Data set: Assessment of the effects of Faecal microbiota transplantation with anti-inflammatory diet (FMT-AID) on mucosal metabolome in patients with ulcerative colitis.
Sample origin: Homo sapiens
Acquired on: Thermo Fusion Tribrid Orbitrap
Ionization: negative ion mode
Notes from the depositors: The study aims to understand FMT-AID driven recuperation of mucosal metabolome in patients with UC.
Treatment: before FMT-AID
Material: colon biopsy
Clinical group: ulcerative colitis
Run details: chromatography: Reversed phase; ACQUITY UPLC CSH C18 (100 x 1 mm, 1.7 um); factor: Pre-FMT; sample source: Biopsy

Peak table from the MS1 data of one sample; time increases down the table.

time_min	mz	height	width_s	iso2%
13.00	277.8769	2.2e4	62	-
13.00	84.9905	7.0e3	16	-
13.00	652.0816	7.0e3	36	-
13.00	181.0506	6.5e3	43	-
13.03	252.9164	6.7e3	11	-
13.03	588.0754	6.6e3	34	-
13.06	173.5391	1.4e4	41	-
13.06	95.0249	7.0e3	11	-
13.09	90.9941	4.1e4	9	-
13.09	489.5714	1.3e4	43	-
13.09	582.8807	7.2e3	27	-
13.09	241.9000	5.4e3	11	-
13.11	146.9829	9.4e3	62	-
13.11	91.0991	5.9e3	20	-
13.11	458.8619	5.3e3	18	-
13.14	90.9951	3.2e4	5	-
13.14	174.9515	8.3e3	14	-
13.14	370.8868	7.3e3	20	-
13.14	112.0039	6.2e3	12	-
13.17	91.0130	4.1e4	11	-
13.17	90.9948	3.1e4	11	-
13.17	89.0335	1.1e4	52	-
13.17	275.0176	8.0e3	43	-
13.20	112.9989	1.9e4	27	-
13.20	330.8993	6.9e3	38	-
13.20	153.0556	6.8e3	39	-
13.20	259.9096	6.0e3	13	-
13.23	170.9441	9.2e3	27	-
13.23	628.0564	7.5e3	59	-
13.23	283.9295	7.2e3	23	-
13.23	336.8561	6.1e3	11	-
13.26	136.8630	1.7e4	20	-
13.26	566.0516	7.4e3	30	-
13.26	154.9186	6.0e3	20	-
13.29	90.9941	4.9e4	25	-
13.29	91.0130	3.7e4	16	-
13.32	174.9602	9.9e3	18	-
13.32	184.0979	7.6e3	43	-
13.36	375.8443	8.2e3	62	-
13.36	388.8741	6.8e3	23	-
13.39	362.8748	1.4e4	11	-
13.39	178.0509	7.1e3	18	-
13.45	112.9990	2.1e4	14	-
13.47	174.9604	7.9e3	27	-
13.53	582.8808	8.4e3	9	-
13.53	310.9370	6.4e3	27	-
13.53	138.0276	4.6e3	21	-
13.56	174.9515	8.1e3	11	-
13.56	495.8461	6.3e3	12	-
13.56	249.9640	5.4e3	12	-
13.56	248.9095	5.1e3	18	-
13.59	91.0129	4.2e4	18	-
13.59	168.0666	6.5e3	12	-
13.59	264.0127	5.9e3	12	-
13.59	143.0461	5.9e3	16	-
13.62	90.9935	2.7e4	12	-
13.62	191.0561	7.7e3	20	-
13.62	187.9418	6.5e3	23	-
13.71	112.9990	2.2e4	20	-
13.71	475.8372	6.7e3	23	-
13.71	229.1446	6.3e3	48	-
13.74	139.0148	6.8e3	23	-
13.83	91.0135	3.5e4	9	-
